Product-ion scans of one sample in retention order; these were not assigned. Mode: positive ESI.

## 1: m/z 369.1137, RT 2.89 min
• [106.042,29]
• [201.997,41]
• [223.106,38]
• [239.998,26]
• [272.137,27]
• [318.911,31]
• [327.185,31]
• [351.090,29]
• [367.134,51]
• [369.116,100]

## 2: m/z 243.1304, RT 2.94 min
• [153.093,55]
• [167.110,44]
• [169.133,40]
• [184.053,38]
• [203.068,51]
• [207.136,38]
• [223.145,41]
• [241.066,50]
• [241.110,44]
• [241.140,100]

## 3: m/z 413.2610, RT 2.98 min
• [143.006,30]
• [197.127,30]
• [200.151,41]
• [219.147,36]
• [259.063,29]
• [261.130,32]
• [270.102,30]
• [307.178,33]
• [411.695,33]
• [413.264,100]

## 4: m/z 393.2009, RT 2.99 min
• [149.024,100]
• [166.088,43]
• [197.085,51]
• [213.164,42]
• [267.166,54]
• [346.141,41]
• [354.226,46]
• [370.196,78]
• [391.278,50]
• [393.205,52]

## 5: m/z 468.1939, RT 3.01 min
• [185.042,69]
• [189.041,73]
• [225.799,69]
• [235.138,88]
• [280.134,72]
• [283.164,73]
• [329.096,88]
• [453.210,78]
• [463.462,100]
• [466.247,69]

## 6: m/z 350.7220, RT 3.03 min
• [91.054,81]
• [156.872,96]
• [239.132,100]
• [285.177,81]
• [310.087,94]
• [311.102,98]
• [313.095,94]
• [324.075,87]
• [348.154,83]
• [349.167,94]

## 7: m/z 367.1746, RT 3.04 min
• [136.076,14]
• [221.087,11]
• [237.084,12]
• [243.728,12]
• [264.324,15]
• [291.130,13]
• [336.324,12]
• [341.240,11]
• [365.139,100]
• [367.179,17]

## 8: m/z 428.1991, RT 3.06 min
• [136.075,40]
• [157.064,36]
• [159.066,40]
• [184.078,79]
• [265.145,100]
• [396.484,40]
• [413.818,48]
• [417.653,45]
• [426.042,45]
• [428.200,56]

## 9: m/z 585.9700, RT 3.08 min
• [235.093,21]
• [322.104,22]
• [371.415,19]
• [375.145,22]
• [417.153,20]
• [452.135,19]
• [458.211,20]
• [572.008,25]
• [582.941,21]
• [585.968,100]

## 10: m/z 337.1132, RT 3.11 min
• [147.119,76]
• [152.113,82]
• [167.072,87]
• [183.017,100]
• [190.124,85]
• [228.060,95]
• [249.740,76]
• [253.037,69]
• [267.092,93]
• [315.045,73]

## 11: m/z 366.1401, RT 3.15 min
• [187.043,40]
• [201.008,30]
• [212.057,34]
• [226.101,31]
• [231.070,32]
• [288.055,32]
• [313.119,30]
• [341.310,29]
• [359.038,35]
• [366.135,100]

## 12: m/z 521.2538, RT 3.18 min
• [137.066,25]
• [213.126,25]
• [219.103,28]
• [267.151,28]
• [325.133,25]
• [503.511,29]
• [510.502,28]
• [518.606,28]
• [519.332,26]
• [521.252,100]

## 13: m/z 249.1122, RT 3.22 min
• [141.065,8]
• [161.174,8]
• [171.073,8]
• [187.071,12]
• [204.150,10]
• [221.078,8]
• [221.114,9]
• [225.961,8]
• [247.098,11]
• [249.113,100]

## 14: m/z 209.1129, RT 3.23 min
• [109.066,59]
• [125.097,79]
• [135.081,55]
• [147.114,95]
• [149.101,100]
• [150.067,76]
• [167.107,67]
• [181.078,59]
• [193.993,72]
• [207.138,71]

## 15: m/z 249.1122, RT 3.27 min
• [128.067,7]
• [135.058,6]
• [137.068,6]
• [186.072,6]
• [187.072,7]
• [220.037,7]
• [227.096,7]
• [231.102,8]
• [233.111,8]
• [249.113,100]

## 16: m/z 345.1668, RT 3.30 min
• [103.054,31]
• [105.033,32]
• [133.062,38]
• [137.058,84]
• [163.076,74]
• [164.075,31]
• [169.856,31]
• [181.048,100]
• [213.159,43]
• [259.050,35]

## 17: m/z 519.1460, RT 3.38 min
• [181.041,44]
• [217.206,34]
• [233.074,32]
• [253.104,36]
• [299.159,39]
• [319.142,33]
• [436.652,37]
• [475.168,38]
• [507.489,31]
• [519.146,100]

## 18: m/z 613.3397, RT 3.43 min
• [77.874,32]
• [211.012,36]
• [213.166,36]
• [342.197,32]
• [365.142,32]
• [437.244,32]
• [486.147,35]
• [515.289,32]
• [529.239,34]
• [613.338,100]

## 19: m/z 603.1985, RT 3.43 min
• [121.102,76]
• [152.056,71]
• [267.153,100]
• [301.107,69]
• [315.112,69]
• [415.760,85]
• [439.673,72]
• [480.023,76]
• [480.276,79]
• [503.819,69]

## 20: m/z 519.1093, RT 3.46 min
• [137.068,22]
• [150.165,28]
• [174.074,24]
• [241.091,30]
• [267.158,34]
• [277.138,25]
• [292.147,22]
• [482.280,26]
• [489.880,22]
• [519.107,100]

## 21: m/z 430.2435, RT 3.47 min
• [144.050,16]
• [198.107,16]
• [211.038,15]
• [216.122,43]
• [291.331,15]
• [298.217,15]
• [325.995,14]
• [329.150,14]
• [428.222,15]
• [430.244,100]

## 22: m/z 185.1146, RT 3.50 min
• [95.086,22]
• [109.105,37]
• [114.065,23]
• [126.985,20]
• [129.829,21]
• [141.957,31]
• [155.068,25]
• [163.110,23]
• [182.993,18]
• [185.115,100]

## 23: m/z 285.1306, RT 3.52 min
• [105.071,9]
• [133.101,11]
• [174.156,9]
• [221.152,9]
• [243.234,8]
• [249.039,8]
• [256.252,9]
• [269.145,8]
• [271.101,14]
• [285.132,100]

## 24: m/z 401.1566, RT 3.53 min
• [167.073,31]
• [185.115,47]
• [217.083,47]
• [218.067,30]
• [268.740,30]
• [272.148,41]
• [371.158,34]
• [381.224,29]
• [383.145,60]
• [401.160,100]

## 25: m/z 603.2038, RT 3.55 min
• [120.079,6]
• [145.067,6]
• [167.066,6]
• [241.090,7]
• [265.140,6]
• [507.875,6]
• [534.536,7]
• [577.012,6]
• [597.305,6]
• [603.204,100]

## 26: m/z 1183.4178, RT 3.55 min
• [330.075,7]
• [442.142,7]
• [572.241,7]
• [602.659,7]
• [603.205,100]
• [603.328,7]
• [604.204,26]
• [607.236,7]
• [890.296,7]
• [1183.434,12]

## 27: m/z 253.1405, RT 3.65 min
• [109.070,39]
• [115.038,25]
• [147.117,28]
• [172.225,34]
• [233.080,29]
• [237.146,29]
• [251.084,28]
• [251.121,59]
• [251.163,28]
• [253.142,100]

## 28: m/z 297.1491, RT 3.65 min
• [97.072,44]
• [107.050,80]
• [107.090,50]
• [133.061,53]
• [135.046,50]
• [191.107,51]
• [219.182,43]
• [238.093,42]
• [257.247,100]
• [295.151,42]

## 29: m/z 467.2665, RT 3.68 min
• [174.973,76]
• [269.132,55]
• [307.156,56]
• [435.232,63]
• [445.124,63]
• [451.271,80]
• [464.199,60]
• [464.232,55]
• [465.245,100]
• [465.277,69]

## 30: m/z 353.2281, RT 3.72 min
• [150.060,15]
• [173.075,15]
• [239.149,17]
• [245.075,16]
• [249.092,16]
• [283.164,17]
• [337.219,15]
• [351.178,35]
• [351.216,24]
• [353.227,100]

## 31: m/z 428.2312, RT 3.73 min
• [181.049,63]
• [189.126,67]
• [209.122,64]
• [233.092,68]
• [259.101,68]
• [328.165,65]
• [332.093,77]
• [374.270,69]
• [426.222,77]
• [428.227,100]

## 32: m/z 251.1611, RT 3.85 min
• [106.878,14]
• [143.106,15]
• [143.974,16]
• [169.001,18]
• [197.113,14]
• [215.164,22]
• [217.197,14]
• [233.083,15]
• [249.151,61]
• [251.161,100]

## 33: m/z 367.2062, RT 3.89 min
• [109.062,18]
• [187.882,16]
• [251.129,18]
• [267.160,24]
• [309.164,31]
• [319.007,21]
• [349.202,24]
• [365.136,100]
• [365.189,22]
• [367.206,97]

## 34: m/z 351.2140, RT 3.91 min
• [110.875,5]
• [129.095,5]
• [235.093,11]
• [238.001,5]
• [239.132,5]
• [286.813,6]
• [293.144,7]
• [335.212,5]
• [349.200,14]
• [351.214,100]

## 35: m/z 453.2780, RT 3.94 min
• [99.045,26]
• [137.066,27]
• [217.814,29]
• [302.061,31]
• [311.234,32]
• [383.229,31]
• [441.143,27]
• [451.230,100]
• [451.262,61]
• [453.281,88]

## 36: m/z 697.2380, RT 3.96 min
• [267.221,32]
• [300.096,36]
• [339.181,28]
• [441.102,28]
• [514.567,31]
• [548.803,31]
• [578.418,29]
• [659.719,29]
• [695.229,36]
• [697.246,100]

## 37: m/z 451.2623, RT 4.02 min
• [151.069,27]
• [187.111,30]
• [231.130,32]
• [239.089,28]
• [287.157,30]
• [351.173,29]
• [362.141,32]
• [449.222,98]
• [449.255,100]
• [451.263,83]

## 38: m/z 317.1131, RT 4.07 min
• [101.006,81]
• [149.059,89]
• [150.057,88]
• [155.122,81]
• [164.029,89]
• [251.094,86]
• [255.134,91]
• [282.161,79]
• [305.088,75]
• [308.100,100]

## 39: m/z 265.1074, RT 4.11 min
• [117.074,43]
• [123.015,33]
• [133.034,38]
• [145.070,43]
• [174.063,35]
• [186.056,42]
• [199.054,46]
• [205.084,100]
• [249.164,46]
• [263.202,34]

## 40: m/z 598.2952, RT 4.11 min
• [137.061,34]
• [167.065,57]
• [184.072,100]
• [291.161,34]
• [303.072,35]
• [327.217,39]
• [352.090,37]
• [359.158,38]
• [571.326,35]
• [596.369,50]

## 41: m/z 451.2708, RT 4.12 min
• [183.060,30]
• [208.073,31]
• [227.174,30]
• [238.096,36]
• [317.168,41]
• [323.183,33]
• [419.510,31]
• [427.727,32]
• [448.928,33]
• [449.248,100]

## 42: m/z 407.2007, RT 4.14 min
• [105.113,30]
• [238.096,26]
• [251.093,26]
• [257.077,25]
• [277.121,26]
• [293.147,25]
• [373.234,24]
• [405.094,24]
• [405.237,25]
• [407.207,100]

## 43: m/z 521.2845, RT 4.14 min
• [284.126,82]
• [291.126,77]
• [303.099,100]
• [309.169,86]
• [387.264,96]
• [413.202,79]
• [428.233,82]
• [503.296,84]
• [503.903,82]
• [519.234,98]

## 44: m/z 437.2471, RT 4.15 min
• [137.096,37]
• [195.070,33]
• [236.146,35]
• [245.156,32]
• [264.178,37]
• [335.678,47]
• [417.228,37]
• [434.257,36]
• [435.237,100]
• [435.472,51]

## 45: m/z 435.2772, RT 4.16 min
• [164.129,72]
• [214.137,88]
• [228.954,75]
• [235.111,69]
• [313.165,72]
• [334.181,72]
• [377.190,72]
• [385.051,100]
• [389.155,79]
• [421.236,76]

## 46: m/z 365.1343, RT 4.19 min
• [175.079,12]
• [267.156,12]
• [273.192,10]
• [290.166,11]
• [295.240,10]
• [324.218,10]
• [331.183,10]
• [363.178,14]
• [363.211,22]
• [365.135,100]

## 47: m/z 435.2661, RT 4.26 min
• [132.068,55]
• [147.076,55]
• [151.044,63]
• [157.071,57]
• [195.095,60]
• [209.079,55]
• [375.202,67]
• [433.219,87]
• [433.251,100]
• [433.489,56]

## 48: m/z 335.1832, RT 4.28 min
• [127.113,34]
• [135.120,39]
• [137.061,29]
• [147.119,29]
• [177.059,31]
• [180.033,34]
• [183.103,34]
• [228.042,30]
• [333.205,57]
• [335.182,100]

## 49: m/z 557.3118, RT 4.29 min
• [149.098,36]
• [173.075,35]
• [209.033,47]
• [233.080,34]
• [265.163,34]
• [283.067,39]
• [537.347,35]
• [545.516,34]
• [555.293,53]
• [557.307,100]

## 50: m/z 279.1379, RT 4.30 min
• [115.047,79]
• [130.081,72]
• [153.068,59]
• [215.108,70]
• [223.076,68]
• [225.090,100]
• [237.093,61]
• [245.150,63]
• [258.106,61]
• [277.108,64]

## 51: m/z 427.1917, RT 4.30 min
• [124.044,19]
• [167.079,16]
• [183.071,18]
• [197.074,16]
• [271.993,15]
• [375.256,18]
• [393.139,16]
• [425.213,61]
• [425.247,20]
• [427.193,100]

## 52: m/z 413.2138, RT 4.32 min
• [229.146,12]
• [239.138,11]
• [322.096,13]
• [327.711,11]
• [346.115,12]
• [356.173,11]
• [390.212,12]
• [411.077,11]
• [411.209,10]
• [413.215,100]

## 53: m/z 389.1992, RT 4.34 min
• [125.099,45]
• [149.093,49]
• [217.143,49]
• [231.122,69]
• [245.136,65]
• [347.108,46]
• [373.220,94]
• [380.728,44]
• [387.199,84]
• [389.201,100]

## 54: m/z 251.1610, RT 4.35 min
• [92.063,10]
• [163.113,9]
• [211.984,9]
• [232.096,11]
• [233.157,14]
• [234.152,12]
• [235.169,9]
• [235.792,9]
• [248.781,11]
• [251.162,100]

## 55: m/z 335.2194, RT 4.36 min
• [163.123,18]
• [179.910,27]
• [195.118,20]
• [211.130,21]
• [221.078,20]
• [225.100,19]
• [225.136,18]
• [250.158,18]
• [254.108,19]
• [335.220,100]

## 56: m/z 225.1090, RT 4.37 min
• [127.070,100]
• [134.125,60]
• [151.154,69]
• [153.088,72]
• [179.078,55]
• [192.088,19]
• [207.072,60]
• [207.141,43]
• [223.095,79]
• [223.136,63]

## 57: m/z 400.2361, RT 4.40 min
• [139.030,74]
• [140.039,84]
• [162.034,60]
• [169.097,62]
• [191.151,60]
• [208.107,71]
• [211.101,62]
• [288.176,62]
• [290.852,61]
• [400.231,100]

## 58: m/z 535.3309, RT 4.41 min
• [199.105,48]
• [217.156,45]
• [229.158,47]
• [252.117,45]
• [261.111,61]
• [321.136,46]
• [376.228,46]
• [517.351,48]
• [532.633,49]
• [533.294,100]

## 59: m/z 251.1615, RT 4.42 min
• [146.114,12]
• [157.986,10]
• [164.080,11]
• [226.104,11]
• [233.119,9]
• [233.148,9]
• [235.086,9]
• [249.111,13]
• [249.147,9]
• [251.164,100]

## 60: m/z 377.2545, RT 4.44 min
• [126.100,32]
• [151.078,32]
• [199.940,36]
• [217.139,100]
• [259.117,38]
• [261.104,36]
• [263.121,29]
• [359.237,92]
• [360.253,33]
• [375.257,32]

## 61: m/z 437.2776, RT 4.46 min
• [131.056,19]
• [153.103,20]
• [265.140,19]
• [270.171,18]
• [277.114,19]
• [321.853,17]
• [401.218,18]
• [419.245,19]
• [435.230,21]
• [435.272,100]

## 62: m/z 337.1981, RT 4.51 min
• [82.927,31]
• [256.937,30]
• [258.103,31]
• [285.951,22]
• [299.117,25]
• [310.175,37]
• [311.055,30]
• [330.991,27]
• [335.172,22]
• [337.200,100]

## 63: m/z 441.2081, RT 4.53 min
• [135.081,19]
• [153.057,21]
• [179.110,23]
• [219.135,21]
• [239.178,22]
• [261.107,42]
• [289.107,23]
• [398.167,19]
• [439.226,25]
• [441.210,100]

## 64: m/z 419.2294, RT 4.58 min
• [151.034,76]
• [190.066,60]
• [197.088,56]
• [209.091,62]
• [214.108,58]
• [217.109,66]
• [261.108,76]
• [275.206,54]
• [299.203,55]
• [401.216,100]

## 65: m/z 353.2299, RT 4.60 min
• [196.170,8]
• [196.940,9]
• [233.122,9]
• [269.125,7]
• [298.694,7]
• [307.073,14]
• [351.132,7]
• [351.174,14]
• [351.205,15]
• [353.229,100]

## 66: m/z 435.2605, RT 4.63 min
• [128.962,17]
• [208.064,16]
• [227.090,17]
• [250.262,19]
• [328.082,16]
• [399.140,16]
• [400.278,16]
• [433.222,21]
• [433.255,35]
• [435.265,100]

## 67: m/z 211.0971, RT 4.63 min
• [94.912,39]
• [137.099,39]
• [159.121,47]
• [169.053,39]
• [169.084,41]
• [177.051,100]
• [177.115,41]
• [193.125,43]
• [209.154,40]
• [211.095,41]

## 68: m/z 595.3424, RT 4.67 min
• [223.121,44]
• [226.161,44]
• [257.106,48]
• [310.230,50]
• [351.251,43]
• [355.107,48]
• [565.341,45]
• [588.133,47]
• [592.337,56]
• [593.336,100]

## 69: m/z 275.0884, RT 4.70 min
• [129.068,30]
• [130.065,27]
• [135.081,26]
• [145.139,28]
• [150.057,31]
• [219.141,30]
• [233.189,26]
• [236.095,38]
• [273.120,24]
• [275.091,100]

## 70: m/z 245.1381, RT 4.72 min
• [125.099,79]
• [135.057,100]
• [167.100,72]
• [167.148,90]
• [194.126,81]
• [204.184,72]
• [212.045,76]
• [226.176,71]
• [236.100,91]
• [243.085,72]

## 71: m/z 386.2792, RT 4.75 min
• [109.074,35]
• [146.071,22]
• [221.063,25]
• [243.184,21]
• [247.167,19]
• [320.074,19]
• [331.150,22]
• [371.235,19]
• [384.102,24]
• [386.279,100]

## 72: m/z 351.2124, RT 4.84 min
• [165.094,22]
• [173.895,18]
• [203.093,29]
• [240.133,19]
• [253.135,18]
• [274.101,18]
• [293.164,18]
• [304.185,25]
• [349.202,37]
• [351.212,100]

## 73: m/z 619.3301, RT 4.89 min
• [124.998,25]
• [224.091,30]
• [277.104,29]
• [321.121,30]
• [380.219,25]
• [382.243,25]
• [429.070,31]
• [582.205,28]
• [617.328,42]
• [619.337,100]

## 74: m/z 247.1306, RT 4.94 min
• [93.860,12]
• [108.931,12]
• [110.890,16]
• [116.961,11]
• [122.072,20]
• [135.056,46]
• [138.969,12]
• [151.110,15]
• [173.091,13]
• [247.131,100]

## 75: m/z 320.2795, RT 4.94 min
• [105.003,33]
• [117.071,29]
• [131.056,28]
• [133.085,30]
• [207.012,31]
• [249.208,28]
• [302.264,67]
• [303.282,73]
• [318.247,33]
• [320.283,100]

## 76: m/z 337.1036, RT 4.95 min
• [105.075,21]
• [182.208,12]
• [237.108,17]
• [256.950,16]
• [277.141,15]
• [288.143,14]
• [299.179,11]
• [317.197,12]
• [335.189,14]
• [337.105,100]

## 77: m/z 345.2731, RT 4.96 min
• [105.032,36]
• [107.038,27]
• [111.041,29]
• [163.075,34]
• [190.093,29]
• [201.146,28]
• [211.067,30]
• [226.216,100]
• [249.067,29]
• [345.275,57]

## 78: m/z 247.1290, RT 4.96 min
• [135.051,30]
• [190.997,42]
• [202.988,38]
• [210.939,40]
• [227.186,31]
• [229.110,39]
• [237.102,34]
• [245.053,34]
• [245.098,28]
• [247.129,100]

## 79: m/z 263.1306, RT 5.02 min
• [109.097,16]
• [163.108,21]
• [173.059,20]
• [192.085,15]
• [207.087,16]
• [213.925,23]
• [215.096,21]
• [216.096,23]
• [248.138,16]
• [261.110,100]

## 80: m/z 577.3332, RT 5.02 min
• [119.047,23]
• [179.091,28]
• [262.228,23]
• [337.101,53]
• [365.140,30]
• [385.278,25]
• [559.382,28]
• [561.335,24]
• [575.302,31]
• [577.327,100]

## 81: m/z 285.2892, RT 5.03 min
• [93.074,13]
• [149.096,13]
• [155.936,16]
• [189.802,19]
• [191.057,14]
• [240.231,96]
• [241.236,15]
• [247.123,19]
• [268.042,15]
• [285.287,100]

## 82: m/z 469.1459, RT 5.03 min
• [97.064,24]
• [251.119,21]
• [259.999,24]
• [285.210,23]
• [293.202,22]
• [359.128,21]
• [421.297,28]
• [466.302,22]
• [467.278,25]
• [469.149,100]

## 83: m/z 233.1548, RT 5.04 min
• [146.047,63]
• [157.086,100]
• [159.121,91]
• [191.107,78]
• [203.093,96]
• [213.107,85]
• [215.125,94]
• [216.142,78]
• [228.739,63]
• [231.018,80]

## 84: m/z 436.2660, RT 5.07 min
• [238.130,65]
• [253.183,51]
• [279.169,54]
• [283.181,52]
• [319.184,74]
• [365.687,58]
• [416.141,57]
• [433.070,53]
• [434.243,65]
• [436.272,100]

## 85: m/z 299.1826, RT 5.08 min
• [127.077,12]
• [133.071,10]
• [240.234,16]
• [241.233,12]
• [257.249,13]
• [258.045,11]
• [276.264,10]
• [281.926,11]
• [297.196,11]
• [299.183,100]

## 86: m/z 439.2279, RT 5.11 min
• [183.095,17]
• [215.128,16]
• [253.078,20]
• [283.100,17]
• [389.268,19]
• [404.182,17]
• [423.244,18]
• [425.310,19]
• [437.264,26]
• [439.229,100]

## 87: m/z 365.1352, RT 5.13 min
• [96.065,10]
• [146.037,10]
• [244.110,13]
• [247.210,11]
• [274.153,10]
• [310.111,10]
• [339.320,10]
• [363.126,10]
• [363.222,11]
• [365.137,100]

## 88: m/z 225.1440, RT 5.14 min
• [101.952,12]
• [109.101,10]
• [119.082,13]
• [121.027,13]
• [122.045,16]
• [149.025,100]
• [150.027,20]
• [177.055,50]
• [178.062,12]
• [182.046,11]

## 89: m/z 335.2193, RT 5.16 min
• [141.080,24]
• [149.067,21]
• [235.199,22]
• [239.874,22]
• [275.156,23]
• [277.068,21]
• [316.282,37]
• [317.291,25]
• [333.207,38]
• [335.219,100]

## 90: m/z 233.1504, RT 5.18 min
• [94.091,16]
• [154.971,16]
• [192.176,11]
• [192.941,15]
• [200.078,15]
• [205.845,11]
• [212.063,15]
• [213.890,12]
• [231.076,14]
• [233.149,100]

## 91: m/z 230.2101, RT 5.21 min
• [145.127,96]
• [155.112,100]
• [155.139,81]
• [194.151,85]
• [212.198,73]
• [213.192,88]
• [214.181,25]
• [228.237,83]

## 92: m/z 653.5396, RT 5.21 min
• [244.172,15]
• [257.761,14]
• [263.871,14]
• [305.172,16]
• [338.106,17]
• [338.267,100]
• [339.272,22]
• [341.160,14]
• [651.305,15]
• [651.371,19]

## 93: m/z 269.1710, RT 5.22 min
• [169.100,85]
• [191.179,85]
• [195.054,36]
• [198.132,38]
• [217.186,85]
• [223.124,79]
• [224.132,100]
• [251.166,60]
• [267.156,57]

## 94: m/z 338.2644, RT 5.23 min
• [99.051,32]
• [148.053,32]
• [168.014,43]
• [224.977,35]
• [253.153,38]
• [261.175,44]
• [288.116,40]
• [293.028,37]
• [324.096,34]
• [338.262,100]

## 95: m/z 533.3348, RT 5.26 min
• [139.112,60]
• [228.063,59]
• [383.217,71]
• [389.221,63]
• [389.720,62]
• [419.261,76]
• [444.074,60]
• [530.962,62]
• [531.295,81]
• [531.330,100]

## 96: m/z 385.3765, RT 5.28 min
• [137.068,19]
• [265.247,18]
• [295.226,18]
• [315.119,19]
• [322.313,21]
• [335.164,22]
• [340.313,26]
• [365.287,25]
• [370.146,22]
• [385.381,100]

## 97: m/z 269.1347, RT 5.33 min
• [119.086,39]
• [133.101,41]
• [139.124,36]
• [160.934,49]
• [169.118,36]
• [200.904,37]
• [213.072,51]
• [250.192,44]
• [254.242,40]
• [267.159,100]

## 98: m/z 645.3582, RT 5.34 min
• [227.129,81]
• [265.140,59]
• [333.159,51]
• [335.248,82]
• [389.174,52]
• [392.996,55]
• [470.239,51]
• [489.862,52]
• [643.409,56]
• [645.350,100]

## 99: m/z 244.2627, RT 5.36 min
• [107.967,12]
• [109.101,11]
• [135.057,10]
• [141.094,9]
• [204.090,12]
• [216.107,11]
• [226.122,13]
• [229.182,22]
• [242.170,10]
• [244.264,100]

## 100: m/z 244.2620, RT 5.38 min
• [135.046,19]
• [151.112,11]
• [169.048,27]
• [189.159,16]
• [203.965,23]
• [205.124,15]
• [225.210,12]
• [229.179,22]
• [232.111,24]
• [244.264,100]

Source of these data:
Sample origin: Homo sapiens
Instrument: maXis
Extract: ethanol-water (1:1)
Material: skin swab
Method: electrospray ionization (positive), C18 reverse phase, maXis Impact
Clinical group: healthy
Dataset: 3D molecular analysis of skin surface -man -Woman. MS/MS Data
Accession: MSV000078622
